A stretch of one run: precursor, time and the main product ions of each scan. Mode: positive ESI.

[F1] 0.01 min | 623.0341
[
[289.9411, 9]
[291.9384, 6]
[329.9595, 8]
[331.9570, 11]
[351.9596, 8]
[354.9386, 7]
[393.9725, 15]
[394.9721, 6]
[395.9685, 7]
[413.9799, 18]
[415.9723, 12]
[455.9846, 9]
[475.9954, 13]
[477.9903, 29]
[540.0085, 94]
[541.0077, 15]
[558.0168, 29]
[623.0331, 100]
]

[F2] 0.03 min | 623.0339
[
[267.9456, 6]
[289.9433, 6]
[331.9524, 8]
[354.9457, 6]
[373.9681, 5]
[393.9719, 13]
[395.9641, 7]
[413.9779, 16]
[415.9720, 8]
[455.9896, 21]
[457.9847, 15]
[475.9969, 11]
[477.9904, 25]
[496.0245, 6]
[540.0075, 99]
[541.0085, 9]
[558.0149, 26]
[623.0339, 100]
]

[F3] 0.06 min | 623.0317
[
[269.9369, 10]
[289.9385, 10]
[331.9530, 12]
[351.9604, 10]
[353.9603, 7]
[393.9723, 20]
[395.9641, 9]
[413.9795, 11]
[415.9694, 13]
[455.9886, 24]
[475.9923, 23]
[476.9923, 7]
[477.9898, 31]
[478.9961, 9]
[540.0061, 66]
[541.0123, 11]
[558.0180, 24]
[623.0307, 100]
]

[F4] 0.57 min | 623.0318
[
[287.9528, 7]
[289.9402, 8]
[291.9369, 7]
[292.9231, 7]
[311.9490, 7]
[331.9517, 17]
[351.9577, 11]
[393.9721, 11]
[413.9762, 14]
[415.9691, 16]
[455.9870, 28]
[457.9846, 7]
[475.9944, 22]
[477.9901, 33]
[540.0072, 82]
[541.0076, 9]
[558.0173, 25]
[623.0323, 100]
]

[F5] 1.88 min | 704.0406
[
[352.9838, 7]
[354.9735, 12]
[367.8600, 9]
[452.6897, 9]
[455.7783, 10]
[468.9132, 9]
[490.7804, 15]
[512.8983, 5]
[553.9313, 9]
[556.7750, 6]
[572.9135, 14]
[576.8123, 6]
[622.0449, 11]
[644.0113, 100]
[644.1098, 8]
[645.0046, 22]
[689.9559, 5]
]

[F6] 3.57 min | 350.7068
[
[104.0527, 6]
[114.0367, 29]
[120.0824, 5]
[123.9779, 5]
[134.0579, 5]
[160.0429, 100]
[160.8840, 5]
[161.0432, 19]
[162.0417, 7]
[167.0387, 5]
[191.0816, 21]
[202.1062, 7]
[203.1127, 5]
[228.1332, 5]
[228.9384, 6]
[261.0185, 5]
[284.1879, 5]
[317.1357, 5]
]

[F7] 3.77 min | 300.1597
[
[129.0693, 18]
[145.0486, 16]
[159.0688, 50]
[160.0673, 16]
[172.0733, 34]
[178.0967, 16]
[183.0465, 15]
[183.0683, 29]
[184.0744, 100]
[185.0840, 34]
[186.0914, 16]
[196.0755, 47]
[198.0893, 73]
[199.0956, 24]
[237.1134, 17]
[244.1310, 50]
[254.0421, 16]
[284.1660, 55]
]

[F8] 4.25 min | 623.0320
[
[125.9913, 10]
[245.9358, 8]
[290.9352, 8]
[291.9352, 9]
[351.9621, 14]
[393.9720, 10]
[411.9858, 12]
[413.9803, 16]
[455.9909, 22]
[457.9796, 9]
[475.9930, 34]
[477.0013, 9]
[477.9898, 47]
[540.0085, 100]
[541.0128, 18]
[558.0162, 34]
[602.0275, 13]
[623.0334, 89]
]

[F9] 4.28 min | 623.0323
[
[351.9555, 9]
[353.9549, 8]
[393.9679, 18]
[413.9728, 11]
[414.9579, 6]
[415.9721, 20]
[455.9906, 18]
[456.9990, 7]
[457.9794, 9]
[475.9923, 21]
[477.9905, 39]
[478.9788, 9]
[540.0054, 100]
[541.0034, 15]
[558.0167, 19]
[559.0191, 10]
[602.0167, 10]
[623.0311, 94]
]

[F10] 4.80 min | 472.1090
[
[123.1175, 13]
[164.9207, 9]
[180.9733, 8]
[202.1095, 11]
[242.9309, 8]
[243.0476, 16]
[243.9668, 8]
[247.0483, 100]
[247.9461, 10]
[248.0491, 27]
[251.0440, 9]
[265.0565, 9]
[279.0911, 9]
[286.0247, 11]
[322.0542, 9]
[339.2262, 9]
[424.3007, 9]
[456.0574, 8]
]

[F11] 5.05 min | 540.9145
[
[153.0002, 49]
[200.9540, 22]
[202.9524, 14]
[210.0674, 44]
[273.0139, 10]
[274.0288, 14]
[352.9458, 82]
[354.9469, 79]
[355.9455, 16]
[356.9495, 11]
[379.0342, 100]
[380.0354, 35]
[381.0308, 82]
[382.0366, 29]
[442.9254, 10]
[444.9273, 11]
[538.9181, 12]
[540.9132, 42]
]

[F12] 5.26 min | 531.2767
[
[85.0284, 10]
[111.9620, 11]
[239.1615, 19]
[240.9059, 9]
[241.8633, 10]
[242.0086, 9]
[248.9603, 9]
[263.9754, 10]
[283.1677, 10]
[287.8129, 12]
[315.1049, 100]
[316.1103, 17]
[316.1506, 11]
[317.8445, 10]
[330.0843, 9]
[333.1196, 20]
[385.2152, 19]
[531.2783, 23]
]

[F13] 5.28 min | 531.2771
[
[148.8971, 13]
[158.9409, 13]
[168.0344, 12]
[169.0461, 38]
[223.0038, 12]
[229.0617, 12]
[239.1611, 13]
[281.0405, 14]
[283.0536, 11]
[315.0469, 12]
[315.1066, 100]
[316.1160, 12]
[333.1204, 29]
[334.1195, 18]
[352.1728, 11]
[379.0105, 12]
[386.2079, 11]
[531.2754, 28]
]

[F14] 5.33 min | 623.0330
[
[254.9318, 7]
[287.9409, 9]
[309.9532, 7]
[331.9526, 21]
[351.9614, 11]
[353.9590, 7]
[391.9751, 9]
[393.9715, 19]
[413.9812, 8]
[415.9697, 23]
[455.9850, 12]
[475.9924, 26]
[477.9876, 37]
[540.0056, 90]
[541.0052, 10]
[558.0165, 40]
[559.0202, 8]
[623.0326, 100]
]

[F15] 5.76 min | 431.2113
[
[56.9220, 10]
[80.0585, 11]
[105.0689, 27]
[106.0699, 13]
[107.0893, 15]
[125.8844, 11]
[133.0646, 100]
[134.0671, 14]
[135.0795, 10]
[151.0870, 17]
[169.0125, 11]
[193.0886, 11]
[241.0723, 10]
[272.9581, 10]
[276.8274, 10]
[279.1375, 10]
[295.1979, 10]
[297.1376, 11]
]

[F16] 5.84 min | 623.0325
[
[267.9399, 9]
[329.9625, 9]
[331.9560, 12]
[333.9462, 7]
[349.9651, 8]
[351.9616, 12]
[393.9698, 12]
[413.9743, 9]
[415.9767, 8]
[455.9857, 16]
[457.9851, 11]
[475.9950, 15]
[477.9905, 33]
[540.0046, 100]
[541.0079, 9]
[542.0095, 7]
[558.0176, 22]
[623.0319, 83]
]

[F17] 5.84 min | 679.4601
[
[118.0953, 8]
[138.9068, 7]
[171.1305, 8]
[175.1272, 10]
[233.1748, 7]
[293.2065, 7]
[413.7715, 8]
[420.8618, 7]
[432.9990, 7]
[493.8136, 9]
[545.9676, 8]
[564.1951, 8]
[607.0065, 8]
[616.9944, 9]
[620.6489, 11]
[621.1194, 10]
[622.9390, 8]
[679.4588, 100]
]

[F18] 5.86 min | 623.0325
[
[289.9351, 7]
[290.9272, 13]
[291.9371, 7]
[321.9256, 8]
[331.9544, 20]
[391.9792, 8]
[393.9694, 25]
[413.9754, 21]
[415.9788, 21]
[455.9903, 9]
[457.9824, 10]
[475.9920, 26]
[477.9878, 38]
[540.0059, 89]
[541.0092, 8]
[558.0155, 38]
[621.4055, 8]
[623.0334, 100]
]

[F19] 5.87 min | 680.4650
[
[97.9932, 24]
[118.9176, 23]
[131.0687, 23]
[136.0701, 27]
[180.1131, 19]
[221.9571, 24]
[341.1545, 19]
[352.3220, 27]
[402.9774, 25]
[427.9588, 21]
[445.4218, 20]
[452.8068, 21]
[465.1443, 22]
[500.9290, 17]
[533.1080, 18]
[560.7675, 19]
[585.8067, 21]
[680.4650, 100]
]

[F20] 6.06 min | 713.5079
[
[93.0702, 7]
[198.9303, 8]
[279.0248, 8]
[280.2612, 9]
[281.2640, 16]
[282.2789, 44]
[283.2782, 9]
[297.2871, 14]
[299.3056, 100]
[300.3101, 31]
[302.2745, 7]
[374.8734, 8]
[437.1920, 14]
[437.2344, 11]
[438.1913, 9]
[573.1503, 8]
[599.0209, 8]
[711.3171, 10]
]

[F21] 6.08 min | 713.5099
[
[136.0587, 6]
[223.0189, 6]
[265.1361, 7]
[281.1341, 6]
[282.2799, 34]
[283.2806, 9]
[284.2827, 6]
[292.0847, 5]
[297.2902, 10]
[298.2732, 5]
[299.1596, 7]
[299.3052, 100]
[300.3117, 15]
[302.3230, 7]
[386.9509, 6]
[437.1876, 11]
[469.0546, 6]
[610.0869, 5]
]

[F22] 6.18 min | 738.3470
[
[86.0930, 8]
[123.1207, 9]
[132.0402, 10]
[268.1028, 7]
[277.1485, 8]
[307.8694, 9]
[324.1403, 9]
[324.2484, 8]
[331.1902, 9]
[351.0921, 8]
[405.2206, 8]
[437.1940, 100]
[438.1479, 10]
[438.1966, 31]
[489.1294, 8]
[644.0175, 8]
[647.1493, 7]
[655.0419, 7]
]

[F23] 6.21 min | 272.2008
[
[103.0615, 8]
[116.0541, 8]
[155.0653, 7]
[159.0678, 100]
[160.0355, 7]
[160.0701, 31]
[168.0776, 10]
[172.0756, 54]
[173.0796, 33]
[184.0749, 53]
[185.0792, 40]
[186.0922, 10]
[198.1038, 11]
[199.1070, 9]
[207.1214, 7]
[214.1289, 9]
[270.1837, 8]
[272.2003, 46]
]

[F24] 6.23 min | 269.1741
[
[95.0870, 14]
[116.0520, 11]
[123.1185, 11]
[130.0674, 14]
[146.0534, 21]
[159.0677, 100]
[167.0722, 11]
[168.0784, 14]
[169.0669, 10]
[172.0745, 48]
[177.0371, 12]
[184.0750, 48]
[185.0834, 24]
[186.0957, 12]
[198.0910, 10]
[199.0929, 10]
[200.1068, 10]
[207.0853, 10]
]

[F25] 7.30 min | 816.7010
[
[86.0984, 11]
[144.0827, 9]
[184.0733, 100]
[184.2153, 9]
[185.0775, 13]
[194.0703, 11]
[195.0963, 9]
[197.0800, 13]
[231.0818, 12]
[255.0820, 10]
[320.8029, 9]
[358.0050, 12]
[374.7768, 12]
[499.1686, 9]
[554.7393, 9]
[676.6409, 28]
[734.3882, 10]
[816.7072, 10]
]

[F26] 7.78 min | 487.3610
[
[166.9433, 9]
[183.0862, 11]
[195.1376, 13]
[242.1501, 10]
[242.2893, 9]
[256.2672, 9]
[264.2750, 9]
[296.9074, 8]
[309.1673, 11]
[315.3462, 11]
[321.2477, 13]
[324.8133, 9]
[343.2178, 12]
[366.8485, 11]
[393.3656, 11]
[405.2465, 11]
[467.3626, 10]
[487.3630, 100]
]

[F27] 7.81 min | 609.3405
[
[123.1227, 12]
[158.0572, 12]
[184.1370, 11]
[188.9562, 9]
[199.9265, 10]
[215.0604, 8]
[223.9664, 10]
[225.0685, 8]
[253.1046, 8]
[309.2551, 12]
[311.2018, 15]
[312.1072, 9]
[322.2729, 10]
[362.8430, 9]
[413.9490, 12]
[467.3706, 18]
[607.3782, 9]
[609.3409, 100]
]

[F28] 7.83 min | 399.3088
[
[84.9824, 9]
[113.0561, 9]
[118.9695, 11]
[143.0085, 10]
[166.0636, 9]
[182.0952, 11]
[184.0685, 11]
[249.0506, 9]
[264.1040, 12]
[267.2307, 10]
[268.9167, 10]
[285.1340, 11]
[289.1425, 11]
[344.2712, 15]
[352.3440, 12]
[355.2078, 9]
[357.2379, 12]
[399.3059, 100]
]

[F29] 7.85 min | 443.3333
[
[84.0921, 11]
[102.0891, 24]
[124.1126, 9]
[127.0375, 13]
[186.0270, 10]
[217.0088, 13]
[239.2354, 11]
[260.1096, 10]
[283.2607, 19]
[285.2677, 9]
[295.0193, 10]
[300.8903, 12]
[301.2974, 10]
[317.2090, 12]
[340.3206, 9]
[341.3319, 12]
[441.3311, 10]
[443.3327, 100]
]

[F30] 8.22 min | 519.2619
[
[123.1161, 14]
[147.0929, 11]
[211.9728, 9]
[237.1497, 12]
[251.0505, 13]
[265.0806, 18]
[281.2969, 10]
[300.9842, 11]
[304.8488, 11]
[307.1013, 10]
[311.2545, 10]
[323.1500, 12]
[353.7598, 10]
[362.2073, 12]
[363.1731, 21]
[463.2125, 9]
[517.3632, 11]
[519.2631, 100]
]

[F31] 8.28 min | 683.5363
[
[74.9659, 11]
[221.0717, 11]
[265.1738, 11]
[274.8850, 10]
[282.2706, 12]
[282.8553, 15]
[319.9872, 12]
[327.0883, 11]
[330.9393, 13]
[334.0275, 16]
[353.2641, 100]
[354.2664, 37]
[363.1906, 13]
[425.1082, 13]
[434.9563, 11]
[481.3442, 12]
[481.3897, 12]
[520.2560, 11]
]

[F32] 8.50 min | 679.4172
[
[184.0697, 14]
[186.0763, 10]
[191.0745, 14]
[193.0305, 12]
[197.1174, 11]
[246.1481, 10]
[268.1220, 13]
[305.0190, 12]
[310.2069, 10]
[311.1459, 10]
[318.0708, 11]
[318.7767, 10]
[324.2552, 10]
[350.2057, 12]
[354.0853, 12]
[378.2754, 10]
[677.4029, 15]
[679.4159, 100]
]

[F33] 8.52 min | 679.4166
[
[251.0625, 13]
[255.1803, 19]
[288.1428, 12]
[321.2836, 13]
[323.1938, 13]
[324.2228, 13]
[339.1487, 12]
[341.1946, 12]
[344.2048, 13]
[353.2599, 16]
[366.3541, 13]
[370.3066, 14]
[379.2798, 17]
[395.1699, 13]
[439.2255, 15]
[663.0324, 13]
[677.4099, 34]
[679.4182, 100]
]

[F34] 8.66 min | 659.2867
[
[118.0931, 8]
[134.1177, 10]
[155.0082, 8]
[165.0917, 8]
[190.9179, 9]
[198.1122, 10]
[216.9187, 8]
[239.1254, 7]
[337.0261, 8]
[399.2747, 7]
[547.2222, 9]
[581.2496, 8]
[583.2516, 11]
[618.1799, 8]
[639.3014, 9]
[647.9985, 9]
[657.4398, 8]
[659.2899, 100]
]

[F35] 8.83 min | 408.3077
[
[124.9997, 50]
[126.9839, 55]
[140.9878, 50]
[178.1227, 45]
[184.0701, 66]
[185.0755, 41]
[192.0262, 59]
[195.0847, 46]
[221.1756, 50]
[225.1131, 41]
[238.1700, 50]
[250.1764, 100]
[264.2667, 89]
[265.2696, 41]
[266.1708, 50]
[349.1495, 43]
[383.1388, 46]
[391.2907, 51]
]

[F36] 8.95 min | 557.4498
[
[87.0435, 6]
[89.0562, 5]
[126.9973, 5]
[179.1004, 5]
[184.8929, 5]
[207.0552, 5]
[216.1257, 6]
[241.0965, 6]
[288.1730, 5]
[301.2106, 100]
[302.2153, 22]
[303.2172, 5]
[309.2689, 6]
[310.3185, 5]
[355.0581, 6]
[509.7585, 5]
[555.2351, 5]
[555.3823, 5]
]

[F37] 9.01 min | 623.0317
[
[125.9908, 13]
[264.2665, 30]
[289.9450, 7]
[291.9431, 9]
[351.9570, 9]
[393.9719, 18]
[395.9693, 8]
[413.9726, 10]
[415.9713, 17]
[455.9915, 12]
[475.9946, 25]
[477.9886, 28]
[478.9778, 7]
[493.9964, 7]
[540.0063, 91]
[541.0046, 7]
[558.0154, 35]
[623.0333, 100]
]

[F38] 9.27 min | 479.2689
[
[80.9466, 10]
[185.8728, 7]
[189.0163, 9]
[192.1255, 8]
[225.0894, 8]
[282.8727, 9]
[289.9611, 7]
[290.1033, 7]
[307.1158, 10]
[325.1756, 11]
[333.1533, 6]
[346.1623, 6]
[347.1616, 8]
[348.1624, 8]
[432.3492, 8]
[459.3825, 6]
[477.3594, 10]
[479.2696, 100]
]

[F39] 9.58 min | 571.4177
[
[184.8877, 11]
[191.0800, 10]
[259.1269, 12]
[263.2390, 13]
[266.1660, 12]
[272.1078, 10]
[285.2751, 10]
[313.3307, 10]
[329.1693, 11]
[392.2276, 11]
[450.0992, 10]
[459.2668, 11]
[515.3260, 18]
[533.2960, 11]
[543.2719, 16]
[568.5599, 11]
[569.5620, 10]
[571.4219, 100]
]

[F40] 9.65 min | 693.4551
[
[87.0435, 11]
[135.0746, 10]
[155.1169, 10]
[157.1214, 10]
[171.1025, 13]
[177.1134, 12]
[187.0862, 10]
[239.2419, 15]
[353.2662, 11]
[437.2133, 36]
[505.3567, 16]
[506.3453, 19]
[510.3287, 11]
[551.5080, 19]
[552.4984, 13]
[691.4543, 12]
[691.5528, 14]
[693.4528, 100]
]

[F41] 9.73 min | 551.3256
[
[121.0994, 4]
[133.0881, 4]
[169.0483, 3]
[169.0948, 4]
[175.1110, 3]
[177.1133, 4]
[197.0724, 4]
[207.1008, 3]
[225.9340, 3]
[235.0448, 3]
[244.1991, 4]
[249.1822, 3]
[321.1194, 3]
[371.1252, 4]
[523.3118, 3]
[531.4651, 4]
[549.4882, 3]
[551.3242, 100]
]

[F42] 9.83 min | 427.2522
[
[164.9878, 30]
[165.9830, 19]
[179.0003, 100]
[180.9796, 32]
[182.9955, 20]
[194.9939, 64]
[196.9716, 42]
[197.0110, 54]
[198.0099, 22]
[198.9890, 28]
[210.9889, 29]
[213.0057, 67]
[214.9845, 41]
[229.0010, 83]
[230.0052, 32]
[231.0008, 18]
[232.9944, 23]
[265.0725, 55]
]

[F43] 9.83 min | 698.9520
[
[87.0445, 100]
[88.0469, 28]
[145.0857, 18]
[200.1206, 64]
[203.1276, 57]
[204.1302, 19]
[229.1418, 25]
[230.1428, 16]
[233.1854, 17]
[258.1639, 49]
[261.1638, 20]
[309.2040, 18]
[319.2077, 28]
[341.1982, 22]
[591.3809, 19]
[695.4834, 18]
[695.9706, 28]
[698.9553, 61]
]

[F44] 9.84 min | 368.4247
[
[97.8613, 9]
[107.0938, 6]
[109.1021, 27]
[128.1469, 13]
[183.1913, 8]
[184.0695, 10]
[184.1707, 12]
[184.8795, 6]
[215.0983, 9]
[281.2434, 11]
[284.3021, 5]
[285.1407, 8]
[298.2588, 8]
[312.3285, 6]
[324.3194, 10]
[324.3588, 9]
[365.4186, 6]
[368.4241, 100]
]

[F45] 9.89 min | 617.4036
[
[99.0782, 77]
[113.0960, 76]
[115.0770, 77]
[175.1318, 83]
[179.9711, 79]
[215.1590, 82]
[224.1801, 81]
[231.2534, 76]
[254.1518, 100]
[265.9512, 90]
[282.0681, 82]
[303.0803, 93]
[345.1599, 83]
[453.1903, 81]
[494.5720, 79]
[598.4686, 99]
[614.9300, 81]
[615.5733, 96]
]

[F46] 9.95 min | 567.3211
[
[155.0179, 7]
[160.9922, 7]
[162.9022, 7]
[193.0882, 7]
[197.2064, 7]
[255.1547, 7]
[281.2892, 7]
[282.2833, 26]
[310.3086, 32]
[311.1455, 7]
[327.3284, 7]
[327.3524, 8]
[425.3943, 9]
[497.2805, 12]
[550.4208, 7]
[565.2335, 7]
[565.3516, 12]
[567.3195, 100]
]

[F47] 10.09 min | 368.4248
[
[85.1015, 14]
[99.0428, 19]
[101.0610, 16]
[114.0920, 10]
[126.0581, 16]
[137.1340, 17]
[143.0084, 13]
[166.0583, 10]
[183.1804, 8]
[184.0721, 10]
[224.2043, 10]
[324.0328, 8]
[324.3258, 7]
[325.3259, 9]
[364.8030, 9]
[366.3652, 12]
[368.4236, 100]
]

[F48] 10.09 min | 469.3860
[
[91.0539, 10]
[109.0985, 12]
[129.0418, 10]
[178.0988, 10]
[184.8878, 9]
[205.1003, 11]
[242.8590, 10]
[279.1336, 10]
[282.2844, 14]
[283.1768, 10]
[283.2638, 12]
[297.2946, 8]
[326.2696, 9]
[394.2296, 9]
[457.3351, 10]
[466.5251, 9]
[467.3520, 9]
[469.3842, 100]
]

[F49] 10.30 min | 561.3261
[
[147.1193, 13]
[157.0217, 14]
[183.0621, 15]
[235.9846, 13]
[281.2953, 17]
[282.2793, 100]
[284.8050, 15]
[309.3235, 33]
[310.3111, 68]
[327.3422, 15]
[345.1937, 14]
[395.2368, 13]
[503.1598, 14]
[559.2754, 14]
[559.3805, 41]
[559.4193, 19]
[559.5146, 21]
[561.3245, 42]
]

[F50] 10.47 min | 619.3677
[
[105.0424, 12]
[125.9899, 13]
[185.0443, 13]
[209.9831, 13]
[210.0984, 13]
[264.2686, 17]
[287.9504, 13]
[393.9650, 23]
[395.9671, 18]
[413.9800, 15]
[415.9681, 24]
[457.9838, 15]
[477.9913, 20]
[540.0059, 100]
[558.0165, 33]
[559.0196, 15]
[604.6032, 12]
[619.3681, 38]
]

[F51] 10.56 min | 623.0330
[
[264.2709, 21]
[265.2668, 17]
[333.9483, 18]
[351.9653, 14]
[413.9782, 27]
[455.9895, 25]
[456.9796, 15]
[457.9775, 25]
[475.9930, 20]
[477.9913, 52]
[540.0067, 100]
[541.0165, 20]
[558.0120, 20]
[579.3623, 15]
[619.3603, 15]
[620.3635, 17]
[620.4323, 16]
[623.0323, 71]
]

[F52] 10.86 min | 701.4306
[
[108.0855, 6]
[203.1235, 9]
[215.1578, 6]
[253.2708, 6]
[264.2686, 9]
[279.1766, 6]
[282.2808, 5]
[313.1823, 5]
[475.2859, 9]
[520.5069, 11]
[559.4608, 6]
[575.6878, 6]
[590.3174, 5]
[635.4931, 5]
[682.5621, 5]
[683.5654, 6]
[698.9783, 7]
[701.4290, 100]
]

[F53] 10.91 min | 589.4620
[
[158.9609, 9]
[170.0556, 10]
[210.1707, 9]
[269.9186, 11]
[288.1633, 8]
[310.2490, 11]
[310.3078, 15]
[313.1956, 8]
[313.2981, 11]
[322.1325, 11]
[327.3403, 10]
[390.3324, 8]
[456.2694, 8]
[483.3603, 9]
[532.2730, 13]
[586.3987, 9]
[587.4641, 8]
[587.5470, 100]
]

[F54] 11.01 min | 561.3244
[
[216.9181, 12]
[281.2987, 14]
[282.2796, 40]
[310.3091, 45]
[347.2276, 14]
[355.1588, 15]
[399.0433, 13]
[420.3958, 17]
[437.0776, 14]
[457.2708, 13]
[469.3196, 13]
[476.1833, 12]
[514.9639, 12]
[515.3175, 25]
[558.3677, 13]
[559.3793, 56]
[559.5178, 100]
[561.3257, 75]
]

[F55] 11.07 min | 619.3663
[
[167.0128, 14]
[204.9724, 15]
[252.2654, 18]
[264.2700, 21]
[265.2715, 23]
[329.9498, 14]
[331.9555, 20]
[351.9538, 19]
[393.9686, 17]
[394.9643, 23]
[413.9721, 28]
[455.9879, 21]
[475.9922, 18]
[477.9883, 22]
[540.0056, 42]
[541.0052, 14]
[558.0189, 27]
[619.3658, 100]
]

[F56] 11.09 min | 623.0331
[
[188.9781, 11]
[288.9354, 14]
[289.9446, 11]
[309.9618, 20]
[314.2850, 11]
[400.9367, 11]
[413.9811, 13]
[437.8769, 11]
[455.9884, 16]
[475.9990, 23]
[477.9926, 15]
[478.9734, 13]
[538.4777, 11]
[540.0062, 61]
[541.0037, 24]
[558.0229, 26]
[620.3640, 11]
[623.0348, 100]
]

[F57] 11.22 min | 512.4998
[
[181.1602, 31]
[189.0108, 28]
[216.9185, 35]
[217.8711, 39]
[254.2507, 32]
[256.2604, 41]
[277.1381, 33]
[283.1805, 28]
[283.2688, 41]
[291.1403, 29]
[434.1658, 31]
[467.3545, 29]
[469.3744, 50]
[489.8010, 61]
[510.4756, 34]
[510.5310, 31]
[510.6029, 30]
[512.5040, 100]
]

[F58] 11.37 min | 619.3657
[
[106.0451, 28]
[133.0858, 24]
[142.9109, 28]
[168.0006, 28]
[206.9693, 23]
[252.2628, 28]
[293.9656, 23]
[300.1154, 24]
[309.9509, 27]
[331.7721, 23]
[331.9518, 28]
[393.9693, 25]
[413.9765, 32]
[475.9915, 30]
[533.5939, 23]
[540.0071, 100]
[558.0092, 34]
[619.3671, 69]
]

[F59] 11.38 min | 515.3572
[
[82.9422, 11]
[103.0532, 12]
[120.0844, 12]
[194.9573, 13]
[195.0933, 14]
[256.2612, 25]
[257.2622, 11]
[283.2641, 14]
[284.2953, 12]
[286.1350, 10]
[363.7976, 15]
[365.1449, 10]
[469.0963, 15]
[469.3133, 12]
[494.2325, 11]
[512.5044, 15]
[513.4971, 11]
[515.3570, 100]
]

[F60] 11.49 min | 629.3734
[
[113.1004, 8]
[123.1181, 8]
[162.9985, 5]
[213.2188, 6]
[223.0657, 5]
[231.2054, 6]
[234.8986, 7]
[254.2409, 6]
[283.2604, 6]
[295.1801, 6]
[317.2032, 8]
[373.2345, 5]
[384.3185, 5]
[402.9567, 6]
[626.2812, 6]
[626.3459, 8]
[627.5355, 5]
[629.3720, 100]
]

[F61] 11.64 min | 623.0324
[
[157.1065, 20]
[245.9328, 17]
[265.2812, 19]
[289.9430, 36]
[332.2034, 18]
[351.9598, 24]
[353.9672, 20]
[393.9725, 46]
[394.0050, 18]
[455.9925, 30]
[475.9921, 31]
[478.0001, 26]
[540.0054, 63]
[547.3055, 17]
[558.0167, 36]
[619.3668, 37]
[620.3630, 22]
[623.0382, 100]
]

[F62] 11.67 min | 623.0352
[
[107.9702, 20]
[177.1192, 20]
[290.9307, 20]
[311.9468, 19]
[331.9542, 18]
[351.9770, 25]
[383.7043, 19]
[393.9715, 27]
[477.9977, 40]
[478.9874, 21]
[540.0106, 71]
[558.0174, 31]
[573.3886, 19]
[619.3701, 37]
[620.3787, 41]
[621.3726, 24]
[621.4819, 21]
[623.0359, 100]
]

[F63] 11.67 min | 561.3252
[
[81.0667, 12]
[139.0757, 15]
[150.9101, 16]
[242.2901, 14]
[281.2875, 11]
[318.2734, 15]
[331.2374, 11]
[457.3344, 18]
[495.3041, 14]
[515.3130, 15]
[515.3492, 17]
[515.3947, 14]
[520.9879, 14]
[559.3378, 13]
[559.3850, 61]
[559.5210, 43]
[559.5733, 13]
[561.3278, 100]
]

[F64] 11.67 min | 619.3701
[
[90.9783, 32]
[97.0961, 25]
[122.0599, 26]
[125.9938, 26]
[170.1025, 24]
[175.1300, 25]
[229.0590, 24]
[355.3701, 24]
[399.2635, 26]
[415.9692, 43]
[455.9847, 38]
[475.9966, 33]
[477.9857, 42]
[540.0103, 94]
[573.2505, 28]
[580.5126, 25]
[617.5756, 25]
[619.3655, 100]
]

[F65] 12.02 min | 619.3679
[
[228.9320, 20]
[237.1465, 16]
[331.9604, 34]
[332.9500, 21]
[393.9677, 20]
[395.9601, 25]
[399.9061, 18]
[403.2323, 18]
[415.9751, 28]
[455.9878, 28]
[461.3315, 18]
[476.0005, 23]
[477.9999, 20]
[498.9948, 17]
[540.0129, 36]
[558.0103, 31]
[573.3563, 20]
[619.3610, 100]
]

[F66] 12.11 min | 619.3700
[
[105.9861, 23]
[124.0888, 25]
[226.9569, 18]
[266.9391, 18]
[268.9631, 17]
[269.1294, 18]
[307.2247, 18]
[311.3009, 18]
[367.0251, 21]
[374.2121, 18]
[393.9689, 34]
[401.1884, 17]
[413.9924, 23]
[455.9870, 26]
[477.9969, 38]
[515.3182, 17]
[540.0140, 47]
[619.3720, 100]
]

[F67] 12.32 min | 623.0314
[
[183.0649, 24]
[227.9977, 25]
[248.9879, 26]
[284.9830, 27]
[287.9505, 24]
[333.3892, 24]
[351.9627, 28]
[354.9347, 25]
[380.9787, 28]
[393.9758, 33]
[413.9733, 38]
[415.9784, 35]
[477.9882, 49]
[540.0081, 75]
[573.3518, 26]
[619.3657, 37]
[620.3876, 25]
[623.0352, 100]
]

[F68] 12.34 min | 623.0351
[
[158.9608, 23]
[264.2689, 22]
[272.9644, 23]
[277.2143, 23]
[290.1000, 21]
[293.1689, 21]
[352.8929, 21]
[413.9707, 22]
[415.9651, 28]
[416.9921, 21]
[475.9961, 28]
[512.2484, 22]
[540.0071, 100]
[541.0038, 28]
[558.0199, 30]
[620.3630, 24]
[621.3699, 22]
[623.0388, 70]
]

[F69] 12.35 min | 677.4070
[
[84.0923, 16]
[136.0028, 13]
[216.9156, 12]
[264.2682, 15]
[292.3073, 13]
[342.7718, 12]
[343.0699, 11]
[349.2576, 12]
[359.1719, 12]
[371.1602, 22]
[372.9701, 18]
[568.3291, 14]
[590.8741, 13]
[606.3696, 15]
[632.4310, 12]
[673.6655, 13]
[675.4002, 15]
[677.4075, 100]
]

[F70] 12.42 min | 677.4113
[
[90.9781, 16]
[205.0408, 11]
[264.2786, 13]
[265.2748, 13]
[282.2947, 13]
[284.8086, 11]
[293.2948, 14]
[316.2050, 16]
[330.1450, 14]
[340.1417, 11]
[472.9797, 12]
[507.3740, 11]
[609.7863, 12]
[612.6564, 11]
[632.3911, 12]
[675.4570, 16]
[675.5500, 11]
[677.4126, 100]
]

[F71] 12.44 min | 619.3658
[
[149.9563, 16]
[175.1374, 16]
[186.9665, 17]
[248.9846, 15]
[270.9807, 14]
[285.9467, 14]
[338.3692, 15]
[349.9746, 15]
[413.4756, 15]
[413.9680, 22]
[455.2969, 17]
[461.2076, 15]
[477.9850, 44]
[511.2631, 15]
[540.0081, 48]
[557.1197, 14]
[558.0146, 19]
[619.3677, 100]
]

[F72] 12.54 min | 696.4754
[
[77.9800, 9]
[87.0433, 12]
[116.0085, 11]
[175.0368, 9]
[225.1481, 11]
[229.0695, 9]
[267.2686, 9]
[282.3201, 8]
[302.0701, 9]
[346.9972, 9]
[399.2251, 10]
[435.0135, 11]
[466.4505, 8]
[521.5881, 8]
[546.5176, 9]
[560.4997, 100]
[561.5015, 57]
[694.4573, 14]
]

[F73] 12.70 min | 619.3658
[
[80.9446, 21]
[121.9757, 21]
[123.0737, 20]
[242.9544, 33]
[299.0719, 20]
[329.9487, 20]
[455.9973, 21]
[475.9916, 45]
[477.9790, 24]
[540.0081, 100]
[540.0560, 20]
[560.4959, 27]
[561.3159, 20]
[561.4990, 28]
[573.3546, 25]
[573.4185, 25]
[617.5784, 23]
[619.3734, 72]
]

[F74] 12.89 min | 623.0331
[
[158.9654, 24]
[233.1952, 24]
[267.9422, 25]
[327.3724, 24]
[328.3262, 26]
[371.9678, 31]
[373.9602, 28]
[393.9684, 25]
[413.9830, 28]
[475.9835, 32]
[539.9990, 98]
[540.9963, 30]
[558.0114, 46]
[575.3678, 24]
[588.3865, 30]
[620.3690, 34]
[620.4365, 25]
[623.0278, 100]
]

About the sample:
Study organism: Homo sapiens
MS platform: maXis
Study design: Cystic fibrosis bacterial and fungal isolates were grown in artificial sputum medium in plate format and profiled by LC-MS/MS. The design is a collection of isolates with blanks and mixed-culture controls, not a designed comparison.
Preparation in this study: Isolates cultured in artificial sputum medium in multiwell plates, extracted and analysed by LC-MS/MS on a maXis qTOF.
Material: culture
Medium: artificial sputum medium
Project: CF Strains ASM Media
Tags: Cystic Fibrosis, isolates, pathogen
